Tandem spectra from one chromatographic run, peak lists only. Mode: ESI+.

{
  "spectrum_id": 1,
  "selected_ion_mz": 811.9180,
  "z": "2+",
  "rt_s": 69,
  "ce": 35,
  "ms2": {"736.816": 999, "680.301": 605, "737.541": 532, "1165.545": 200, "788.378": 190, "681.104": 172, "722.995": 150, "789.129": 113, "666.178": 110, "794.032": 102, "802.253": 101, "1222.669": 94, "1066.497": 93, "1166.646": 85, "666.955": 76, "1164.533": 69, "995.529": 52, "1065.501": 48}
}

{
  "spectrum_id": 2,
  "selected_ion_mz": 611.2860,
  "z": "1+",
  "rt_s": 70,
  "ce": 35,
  "ms2": {"449.220": 999, "398.274": 878, "397.359": 419, "448.168": 408, "578.275": 282, "450.311": 208, "399.266": 181, "195.085": 150, "437.134": 121, "579.341": 106, "366.328": 99, "369.293": 90, "436.166": 64, "196.192": 63, "236.196": 62, "365.243": 59, "368.256": 57, "593.230": 41}
}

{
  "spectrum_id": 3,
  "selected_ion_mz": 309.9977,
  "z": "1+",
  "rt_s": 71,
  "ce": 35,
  "ms2": {"281.977": 999, "246.061": 570, "267.942": 483, "244.078": 271, "204.047": 167, "202.007": 85, "245.255": 67, "177.143": 59, "208.094": 57, "247.067": 57, "239.963": 36, "209.086": 33}
}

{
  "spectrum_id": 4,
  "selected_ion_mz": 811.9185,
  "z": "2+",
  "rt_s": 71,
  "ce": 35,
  "ms2": {"736.850": 999, "680.275": 470, "737.561": 334, "788.493": 244, "681.027": 201, "1165.515": 194, "793.661": 129, "722.890": 124, "666.246": 116, "1222.579": 89, "1164.448": 77, "1066.535": 75, "1166.537": 60, "802.500": 52, "728.526": 43, "1223.564": 39, "995.531": 39, "1065.486": 39}
}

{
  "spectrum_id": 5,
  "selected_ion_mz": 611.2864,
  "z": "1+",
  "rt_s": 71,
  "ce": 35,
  "ms2": {"449.222": 999, "398.212": 949, "448.192": 434, "397.230": 431, "450.249": 324, "578.247": 263, "399.241": 234, "437.212": 171, "195.053": 156, "579.277": 146, "366.241": 99, "436.177": 76, "369.204": 71, "196.146": 69, "365.240": 61, "236.244": 59, "368.269": 55, "367.233": 52}
}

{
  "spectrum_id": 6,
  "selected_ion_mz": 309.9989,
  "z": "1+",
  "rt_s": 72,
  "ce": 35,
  "ms2": {"282.080": 999, "246.048": 610, "267.974": 500, "244.037": 320, "204.018": 174, "202.059": 95, "247.065": 87, "177.004": 63, "208.074": 52, "209.104": 51, "245.030": 49, "240.043": 33, "180.178": 30}
}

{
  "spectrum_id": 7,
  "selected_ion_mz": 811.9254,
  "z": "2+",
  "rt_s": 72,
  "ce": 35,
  "ms2": {"736.791": 999, "680.432": 591, "737.513": 398, "788.382": 211, "1165.524": 180, "723.019": 158, "793.792": 123, "666.277": 110, "802.115": 85, "1066.490": 79, "1164.542": 79, "1222.648": 74, "789.129": 73, "1166.557": 69, "728.168": 67, "681.480": 62, "1065.436": 49, "666.974": 46}
}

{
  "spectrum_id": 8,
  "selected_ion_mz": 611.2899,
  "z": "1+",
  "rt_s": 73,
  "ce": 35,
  "ms2": {"449.207": 999, "398.231": 984, "448.270": 527, "397.210": 416, "578.252": 304, "450.179": 212, "399.307": 160, "437.162": 153, "195.163": 133, "366.189": 121, "369.147": 113, "579.345": 85, "436.226": 74, "236.074": 65, "196.104": 60, "368.167": 56, "365.267": 55, "237.122": 52}
}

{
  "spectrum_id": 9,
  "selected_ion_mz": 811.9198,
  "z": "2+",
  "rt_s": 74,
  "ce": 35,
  "ms2": {"736.971": 999, "680.325": 361, "1165.524": 149, "788.397": 134, "681.130": 120, "666.347": 94, "722.846": 89, "737.997": 74, "789.091": 66, "793.581": 65, "1066.562": 59, "1164.483": 59, "1222.641": 56, "728.149": 50, "1166.557": 46, "723.591": 44, "667.041": 42, "794.655": 35}
}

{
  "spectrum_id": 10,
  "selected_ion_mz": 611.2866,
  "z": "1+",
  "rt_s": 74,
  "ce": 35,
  "ms2": {"449.252": 999, "398.285": 839, "397.354": 482, "448.221": 399, "578.331": 234, "450.238": 216, "399.234": 156, "437.235": 135, "195.105": 127, "366.254": 122, "369.220": 112, "579.383": 92, "436.412": 88, "196.141": 66, "236.243": 65, "368.295": 52, "365.267": 50, "593.353": 47}
}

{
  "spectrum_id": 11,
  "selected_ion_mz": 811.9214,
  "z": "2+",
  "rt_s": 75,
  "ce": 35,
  "ms2": {"736.836": 999, "680.263": 402, "737.575": 314, "788.542": 225, "681.085": 221, "1165.534": 171, "723.215": 147, "666.597": 102, "794.150": 94, "802.182": 83, "1066.492": 75, "1222.563": 69, "1166.548": 68, "1164.565": 60, "665.959": 45, "728.155": 44, "1065.507": 44, "793.211": 38}
}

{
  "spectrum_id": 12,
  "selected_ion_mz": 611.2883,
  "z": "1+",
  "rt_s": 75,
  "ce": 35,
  "ms2": {"449.197": 999, "398.241": 774, "448.202": 398, "397.226": 389, "578.342": 295, "399.319": 258, "450.297": 250, "366.184": 109, "436.435": 102, "195.041": 101, "369.235": 95, "579.374": 89, "437.237": 81, "365.217": 73, "368.180": 64, "236.162": 61, "196.066": 43, "237.248": 37}
}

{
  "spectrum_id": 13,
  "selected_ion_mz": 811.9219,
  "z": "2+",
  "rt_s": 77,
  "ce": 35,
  "ms2": {"736.839": 999, "680.292": 509, "737.622": 300, "788.523": 244, "1165.541": 198, "723.043": 155, "681.123": 136, "666.249": 116, "802.144": 103, "794.039": 95, "1066.525": 72, "1164.486": 69, "1166.559": 59, "1222.598": 59, "667.086": 47, "1065.577": 44, "995.482": 38, "728.604": 36}
}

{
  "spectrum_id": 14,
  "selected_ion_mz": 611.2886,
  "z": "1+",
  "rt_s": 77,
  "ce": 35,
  "ms2": {"449.217": 999, "398.223": 988, "397.251": 409, "448.169": 404, "450.318": 325, "399.294": 219, "578.203": 216, "579.287": 156, "437.100": 136, "366.235": 117, "195.120": 114, "196.144": 86, "436.228": 64, "369.187": 62, "438.081": 46, "237.168": 45, "236.234": 43, "367.274": 42}
}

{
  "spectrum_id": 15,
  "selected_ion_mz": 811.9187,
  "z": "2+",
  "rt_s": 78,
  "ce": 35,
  "ms2": {"736.783": 999, "680.676": 534, "737.508": 423, "788.602": 275, "1165.537": 191, "680.031": 187, "723.055": 179, "666.527": 136, "802.283": 101, "1066.498": 93, "1164.560": 86, "794.085": 82, "1222.589": 73, "728.596": 68, "1166.514": 62, "1065.440": 53, "995.411": 44, "793.252": 43}
}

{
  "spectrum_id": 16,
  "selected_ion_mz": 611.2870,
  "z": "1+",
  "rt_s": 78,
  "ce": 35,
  "ms2": {"449.197": 999, "398.222": 893, "448.206": 419, "397.249": 386, "578.287": 267, "450.209": 225, "399.218": 173, "437.166": 129, "195.089": 108, "366.235": 103, "369.292": 88, "579.296": 84, "436.278": 72, "368.165": 54, "236.180": 53, "365.174": 51, "196.056": 46, "237.204": 42}
}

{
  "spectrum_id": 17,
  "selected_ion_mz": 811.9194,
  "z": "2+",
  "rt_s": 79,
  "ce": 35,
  "ms2": {"736.872": 999, "680.409": 674, "737.591": 344, "1165.521": 185, "788.346": 157, "666.292": 137, "722.817": 127, "788.998": 111, "802.304": 92, "681.585": 84, "793.706": 78, "1066.530": 78, "1164.556": 73, "1222.578": 68, "723.496": 66, "1166.565": 59, "728.177": 55, "1065.486": 46}
}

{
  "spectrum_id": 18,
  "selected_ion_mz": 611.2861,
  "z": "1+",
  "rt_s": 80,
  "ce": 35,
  "ms2": {"449.246": 999, "398.271": 906, "448.181": 427, "397.267": 382, "578.262": 281, "450.302": 183, "399.253": 180, "195.095": 129, "437.099": 125, "366.243": 96, "369.272": 95, "579.303": 87, "436.151": 73, "196.127": 69, "365.267": 53, "236.133": 48, "593.313": 43, "368.241": 38}
}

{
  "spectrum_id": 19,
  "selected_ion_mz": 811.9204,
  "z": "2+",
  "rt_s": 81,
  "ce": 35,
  "ms2": {"736.797": 999, "737.654": 498, "680.612": 441, "788.586": 274, "1165.583": 182, "680.010": 160, "723.090": 134, "666.603": 126, "1164.622": 99, "793.702": 94, "802.128": 86, "1066.527": 86, "1222.613": 78, "728.442": 77, "1166.596": 72, "681.510": 58, "794.494": 51, "665.862": 49}
}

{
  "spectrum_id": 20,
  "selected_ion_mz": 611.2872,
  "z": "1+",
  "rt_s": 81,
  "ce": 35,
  "ms2": {"449.231": 999, "398.242": 935, "397.266": 438, "448.259": 415, "578.261": 284, "399.255": 214, "450.215": 202, "195.063": 135, "437.200": 125, "366.231": 122, "369.305": 107, "579.324": 94, "196.174": 78, "436.189": 68, "365.227": 62, "236.222": 54, "593.251": 51, "368.243": 47}
}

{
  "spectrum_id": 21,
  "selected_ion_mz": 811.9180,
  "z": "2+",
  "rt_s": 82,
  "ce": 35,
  "ms2": {"736.791": 999, "680.263": 475, "737.531": 401, "788.399": 206, "681.038": 200, "1165.571": 198, "722.803": 132, "793.802": 129, "666.390": 126, "789.119": 92, "1164.524": 86, "802.126": 81, "1066.531": 79, "1222.628": 79, "1166.570": 72, "723.575": 72, "728.066": 67, "667.061": 47}
}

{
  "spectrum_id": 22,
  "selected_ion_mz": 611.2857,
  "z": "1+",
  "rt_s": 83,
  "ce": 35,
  "ms2": {"449.215": 999, "398.238": 926, "448.197": 429, "397.262": 367, "578.289": 333, "450.269": 268, "399.226": 249, "437.227": 138, "195.048": 134, "579.293": 94, "369.205": 89, "366.161": 88, "436.306": 85, "196.140": 71, "368.275": 70, "365.164": 50, "438.233": 50, "237.244": 49}
}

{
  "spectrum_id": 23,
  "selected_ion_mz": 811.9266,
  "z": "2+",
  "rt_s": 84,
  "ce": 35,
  "ms2": {"736.961": 999, "680.425": 470, "1165.576": 139, "788.347": 132, "722.810": 99, "793.673": 86, "666.263": 85, "1164.620": 83, "789.020": 74, "738.033": 72, "1222.614": 70, "1066.546": 65, "1166.562": 51, "681.431": 48, "723.618": 40, "667.060": 36, "801.901": 36, "802.503": 34}
}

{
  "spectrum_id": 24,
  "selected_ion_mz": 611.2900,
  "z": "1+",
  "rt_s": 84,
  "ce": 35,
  "ms2": {"449.194": 999, "398.273": 907, "448.179": 421, "397.298": 375, "578.316": 256, "399.272": 182, "450.191": 182, "437.231": 131, "195.095": 126, "366.288": 119, "369.266": 97, "579.342": 86, "196.112": 70, "236.214": 58, "436.257": 58, "365.243": 48, "593.258": 46, "368.217": 46}
}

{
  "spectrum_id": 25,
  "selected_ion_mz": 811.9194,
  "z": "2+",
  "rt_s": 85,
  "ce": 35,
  "ms2": {"736.812": 999, "680.278": 541, "737.528": 518, "681.014": 254, "788.623": 251, "1165.548": 180, "666.598": 136, "722.863": 133, "802.296": 126, "793.673": 123, "1164.652": 115, "1066.513": 81, "723.540": 75, "665.990": 71, "794.534": 66, "1222.549": 64, "1166.591": 64, "728.248": 53}
}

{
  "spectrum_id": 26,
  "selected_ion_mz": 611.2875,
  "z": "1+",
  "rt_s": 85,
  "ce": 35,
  "ms2": {"449.187": 999, "398.247": 910, "397.240": 454, "448.161": 438, "578.169": 327, "450.207": 188, "399.229": 153, "437.133": 138, "366.202": 121, "195.086": 118, "369.233": 91, "579.270": 80, "196.141": 72, "436.203": 70, "368.216": 57, "365.247": 55, "593.281": 52, "237.137": 51}
}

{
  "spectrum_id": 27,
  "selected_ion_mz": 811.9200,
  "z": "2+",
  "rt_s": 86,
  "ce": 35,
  "ms2": {"736.998": 999, "680.264": 324, "681.020": 165, "1165.627": 135, "788.330": 123, "723.023": 115, "789.103": 91, "666.320": 91, "793.776": 75, "738.123": 69, "1222.581": 67, "802.229": 65, "1164.689": 63, "1066.543": 57, "1166.637": 49, "728.603": 41, "667.098": 34, "1065.539": 30}
}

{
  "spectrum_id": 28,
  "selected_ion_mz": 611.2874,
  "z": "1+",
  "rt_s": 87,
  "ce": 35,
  "ms2": {"449.215": 999, "398.280": 933, "448.251": 385, "397.238": 369, "578.224": 291, "450.198": 208, "399.232": 172, "366.312": 137, "195.102": 133, "437.232": 129, "436.452": 84, "369.188": 76, "579.356": 70, "196.092": 60, "368.221": 48, "236.260": 46, "593.182": 42, "365.293": 37}
}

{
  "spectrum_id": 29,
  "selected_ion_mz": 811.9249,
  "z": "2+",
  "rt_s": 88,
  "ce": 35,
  "ms2": {"736.959": 999, "680.421": 476, "788.501": 173, "1165.523": 118, "722.802": 110, "793.670": 86, "802.219": 80, "737.989": 66, "666.399": 66, "1164.453": 65, "1066.542": 59, "723.538": 50, "1222.684": 46, "1166.550": 45, "728.066": 35, "681.453": 31}
}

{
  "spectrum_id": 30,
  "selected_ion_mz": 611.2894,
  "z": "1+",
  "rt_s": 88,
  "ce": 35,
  "ms2": {"449.222": 999, "398.290": 854, "397.241": 413, "448.215": 393, "578.190": 281, "450.239": 221, "399.263": 213, "369.253": 131, "366.307": 128, "437.170": 116, "195.235": 113, "579.306": 103, "436.237": 86, "365.304": 70, "196.106": 70, "368.198": 70, "236.211": 39, "237.193": 38}
}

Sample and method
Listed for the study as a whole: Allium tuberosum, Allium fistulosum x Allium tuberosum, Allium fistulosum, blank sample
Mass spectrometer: LTQ-FT (Thermo Fisher Scientific)
This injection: tissue: leaf; organism: Allium fistulosum; cultivar: Nissatonegi
Dataset: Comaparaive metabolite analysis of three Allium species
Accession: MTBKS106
